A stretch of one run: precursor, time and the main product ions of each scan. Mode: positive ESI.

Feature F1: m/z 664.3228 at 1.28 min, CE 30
M/Z rel_int
184.073 100
212.205 23
400.910 22
495.265 44
536.303 24

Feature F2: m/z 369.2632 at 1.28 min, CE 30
M/Z rel_int
88.112 100
226.862 63
240.878 76
271.000 66

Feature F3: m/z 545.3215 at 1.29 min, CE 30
M/Z rel_int
99.002 3
119.085 3
131.118 100
453.372 3

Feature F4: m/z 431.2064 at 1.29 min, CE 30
M/Z rel_int
69.033 4
107.085 3
111.044 2
119.085 100
129.054 7
133.065 9
135.080 42
147.065 4
281.139 3
415.211 2

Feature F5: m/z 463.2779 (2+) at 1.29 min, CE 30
M/Z rel_int
103.992 15
119.085 100
120.089 72
121.093 23
123.117 30
126.784 16
136.083 21
202.108 31
216.124 51
256.191 24
280.321 16
334.726 24
356.742 23
413.757 26
414.261 17
629.405 28
695.230 16

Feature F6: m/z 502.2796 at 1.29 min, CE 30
M/Z rel_int
87.091 2
88.112 100
119.085 3

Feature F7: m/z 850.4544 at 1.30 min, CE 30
M/Z rel_int
184.073 7
437.115 3
437.193 100
437.271 3

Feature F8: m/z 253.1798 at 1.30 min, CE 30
M/Z rel_int
95.085 80
109.101 73
121.101 67
186.833 66
211.260 64
238.140 69
253.183 100

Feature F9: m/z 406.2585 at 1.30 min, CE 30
M/Z rel_int
88.112 51
156.990 47
169.087 68
186.033 42
306.169 79
406.261 100

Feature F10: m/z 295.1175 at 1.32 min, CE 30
M/Z rel_int
52.070 29
99.045 39
113.096 30
123.118 35
133.065 100
137.131 27
149.023 57
165.128 29
277.217 31
295.114 68

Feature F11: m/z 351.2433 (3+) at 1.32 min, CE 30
M/Z rel_int
111.080 49
123.081 59
123.117 100
137.096 40
166.914 49
193.141 77
202.106 54
234.178 72
270.993 65
302.193 42

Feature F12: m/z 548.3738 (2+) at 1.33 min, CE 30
M/Z rel_int
116.995 9
123.117 16
128.107 9
146.118 18
182.720 8
184.170 14
356.739 12
364.451 8
397.780 30
398.283 16
498.331 22
512.863 8
548.374 100
629.399 12
912.581 33
913.585 12

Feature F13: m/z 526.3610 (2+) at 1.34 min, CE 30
M/Z rel_int
123.117 46
124.120 8
128.107 20
144.102 19
184.169 26
202.109 16
203.110 11
284.184 15
285.187 12
302.197 13
375.767 11
376.267 46
385.270 21
386.271 14
417.119 9
468.354 8
485.290 9
486.290 9
526.361 16
527.865 18
567.353 11
568.368 9
585.378 9
586.376 9
669.455 12
868.545 34
869.554 100
870.558 23

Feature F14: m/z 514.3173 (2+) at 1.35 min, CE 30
M/Z rel_int
116.107 13
119.085 26
123.117 73
159.066 14
166.158 13
184.074 18
184.169 15
202.108 30
216.123 100
256.155 17
306.196 16
334.728 20
346.149 24
356.705 25
360.167 29
406.750 44
407.252 44
464.268 13
466.297 12
586.375 15
729.421 38
843.448 23

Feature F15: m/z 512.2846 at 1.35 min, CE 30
M/Z rel_int
55.521 77
56.247 88
77.521 78
79.176 91
88.030 83
91.500 91
133.086 100

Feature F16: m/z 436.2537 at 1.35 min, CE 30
M/Z rel_int
99.044 58
113.060 68
187.137 70
303.121 100

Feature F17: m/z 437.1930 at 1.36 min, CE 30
M/Z rel_int
303.120 3
437.193 100

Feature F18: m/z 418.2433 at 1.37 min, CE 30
M/Z rel_int
88.112 72
97.064 26
113.060 32
119.086 100
120.089 99
121.091 32
280.236 27

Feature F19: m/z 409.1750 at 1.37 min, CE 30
M/Z rel_int
56.309 8
58.411 8
59.781 8
60.617 8
100.002 7
409.174 100

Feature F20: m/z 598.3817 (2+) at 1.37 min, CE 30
M/Z rel_int
126.719 7
142.815 8
184.170 17
234.986 7
335.234 7
397.743 10
406.750 22
447.788 22
487.486 7
548.337 24
548.844 18
598.383 100
729.425 7
1012.599 18

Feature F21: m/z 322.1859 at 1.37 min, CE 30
M/Z rel_int
109.101 89
159.080 100
215.097 87

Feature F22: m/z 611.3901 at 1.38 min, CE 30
M/Z rel_int
84.081 10
123.117 8
202.108 16
246.136 11
294.189 6
301.226 8
329.099 6
454.506 6
529.312 50
611.390 100

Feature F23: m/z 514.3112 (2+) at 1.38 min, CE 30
M/Z rel_int
119.085 22
123.117 94
146.316 14
159.065 16
167.489 12
180.167 13
184.170 25
202.107 36
216.123 79
256.155 15
306.200 20
334.729 43
335.230 18
336.688 21
346.150 22
356.707 20
360.165 44
406.748 71
407.251 22
463.768 25
464.267 15
485.289 16
514.312 100
572.414 15
585.372 20
729.413 29
832.268 14
843.454 29

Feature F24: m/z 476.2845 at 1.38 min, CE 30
M/Z rel_int
51.955 57
59.060 75
60.913 59
88.112 71
119.086 100

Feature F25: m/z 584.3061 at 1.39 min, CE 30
M/Z rel_int
63.085 85
68.923 88
73.101 84
78.985 77
102.992 75
123.116 98
139.124 95
143.828 100
145.935 93
167.828 82
167.845 86
185.784 79
197.241 79
215.079 97
265.925 76
271.789 90
289.994 87
317.138 88
360.887 88
365.118 91
366.159 100
375.825 80
404.811 84
412.484 100
417.375 87
485.409 97
516.981 93
570.614 83

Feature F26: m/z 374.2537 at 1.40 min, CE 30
M/Z rel_int
74.096 70
82.918 48
88.112 100
193.104 50

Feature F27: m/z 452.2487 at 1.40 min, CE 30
M/Z rel_int
55.218 86
69.600 82
88.112 100
218.904 80
247.574 86

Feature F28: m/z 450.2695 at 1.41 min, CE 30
M/Z rel_int
88.112 79
95.085 44
113.059 44
119.085 100
123.080 54
198.245 50
268.014 56

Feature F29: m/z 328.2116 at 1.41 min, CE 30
M/Z rel_int
70.054 46
149.060 100
163.850 47
163.887 44
189.214 47
279.309 50
283.925 56

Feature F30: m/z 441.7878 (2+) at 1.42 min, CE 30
M/Z rel_int
102.091 100
119.085 7
123.117 40
128.107 4
159.065 6
184.170 4
193.139 6
202.107 26
216.123 81
217.126 5
234.178 13
284.186 17
285.182 4
291.194 4
298.200 5
334.728 62
335.229 17
385.269 5
402.213 5
441.788 94
467.349 4
485.284 15
486.291 4
585.375 32
586.378 11
628.419 5
699.406 32
700.411 12

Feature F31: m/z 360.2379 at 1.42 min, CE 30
M/Z rel_int
59.060 64
67.936 59
88.112 100
99.044 80
115.074 74
125.061 56
234.057 64

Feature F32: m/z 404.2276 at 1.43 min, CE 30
M/Z rel_int
88.112 100
184.071 41
376.014 50

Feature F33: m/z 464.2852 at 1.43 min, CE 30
M/Z rel_int
86.965 63
99.044 99
123.117 93
180.170 59
216.123 100
289.883 50

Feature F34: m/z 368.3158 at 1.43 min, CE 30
M/Z rel_int
58.950 33
121.026 33
245.820 29
270.995 41
274.255 37
292.263 35
332.296 57
340.140 31
350.305 100
368.318 62

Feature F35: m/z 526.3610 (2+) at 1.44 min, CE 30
M/Z rel_int
123.117 11
128.107 4
166.159 3
184.169 15
202.107 8
284.185 6
285.182 4
302.196 4
325.722 2
334.727 11
335.229 4
375.767 27
376.268 12
385.270 6
456.300 2
467.348 3
476.316 12
476.818 6
485.285 6
486.289 2
526.361 100
567.361 5
568.367 2
585.374 8
668.445 2
768.457 4
868.552 30
869.554 13

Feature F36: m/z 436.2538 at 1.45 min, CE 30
M/Z rel_int
59.086 53
99.044 98
113.060 84
163.908 61
189.897 62
194.210 62
390.189 100
400.749 62

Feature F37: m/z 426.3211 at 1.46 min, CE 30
M/Z rel_int
55.073 35
88.112 100
97.918 35
102.091 74
298.353 39
426.326 67

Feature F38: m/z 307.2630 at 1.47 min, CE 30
M/Z rel_int
109.102 47
135.116 30
149.132 53
167.142 45
219.136 39
307.265 100

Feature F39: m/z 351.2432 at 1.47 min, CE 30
M/Z rel_int
96.963 27
97.064 38
101.059 26
102.091 100
116.057 26
123.117 92
147.068 28
184.133 35
193.139 67
202.109 71
239.994 28
278.993 30
284.686 30

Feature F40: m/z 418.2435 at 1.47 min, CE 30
M/Z rel_int
74.096 61
88.112 100
97.065 44
111.081 53
119.086 71
232.895 39
367.390 45

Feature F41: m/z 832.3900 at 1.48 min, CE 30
M/Z rel_int
143.886 5
184.073 31
192.224 5
209.060 100
253.086 22

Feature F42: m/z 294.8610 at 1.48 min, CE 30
M/Z rel_int
73.065 49
111.080 53
121.100 46
122.133 51
123.080 100
123.117 85
165.018 74
221.116 73
277.214 62

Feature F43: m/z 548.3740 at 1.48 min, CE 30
M/Z rel_int
88.112 25
102.091 48
119.086 16
123.117 21
146.118 47
276.292 14
356.739 18
397.781 18
498.327 33
512.377 27
548.369 100

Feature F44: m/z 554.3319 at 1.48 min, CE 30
M/Z rel_int
73.191 7
81.119 6
88.112 100
331.185 7
370.683 6

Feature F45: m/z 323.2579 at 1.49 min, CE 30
M/Z rel_int
83.049 83
97.101 88
111.080 100
113.097 47
117.144 45
127.111 54
157.939 48
323.260 95

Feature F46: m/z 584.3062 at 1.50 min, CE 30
M/Z rel_int
76.925 80
89.060 100
128.903 70
363.935 76
369.228 90

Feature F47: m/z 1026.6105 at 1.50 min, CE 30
M/Z rel_int
123.117 20
153.082 11
184.169 68
216.122 46
285.182 12
360.166 14
385.270 17
429.223 10
554.144 13
725.438 13
800.607 11
926.527 14
1026.610 100

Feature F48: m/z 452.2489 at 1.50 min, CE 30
M/Z rel_int
119.086 39
199.134 42
199.230 35
280.263 100
287.804 36

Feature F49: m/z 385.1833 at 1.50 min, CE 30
M/Z rel_int
83.104 49
88.112 100
97.065 66
118.091 47

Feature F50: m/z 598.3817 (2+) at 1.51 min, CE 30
M/Z rel_int
160.877 13
184.170 19
406.749 21
447.787 21
548.341 35
548.844 23
598.383 100

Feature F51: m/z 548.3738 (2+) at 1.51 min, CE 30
M/Z rel_int
123.080 19
123.117 18
146.118 57
173.026 15
184.169 26
298.793 14
318.560 15
350.376 17
397.780 29
498.333 23
511.374 42
512.372 34
523.967 14
548.375 100

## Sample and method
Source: Caenorhabditis elegans
Acquired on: Thermo Orbitrap ID-X Tribrid
Run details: material: whole worms (day 1 adults); time: day 1 adult; genotype: osm-8(dr170) mutant; method: positive mode lipidomics, C18; medium: NGM plates with OP50, 51 mM NaCl; sample source: C.Elegans tissue
Data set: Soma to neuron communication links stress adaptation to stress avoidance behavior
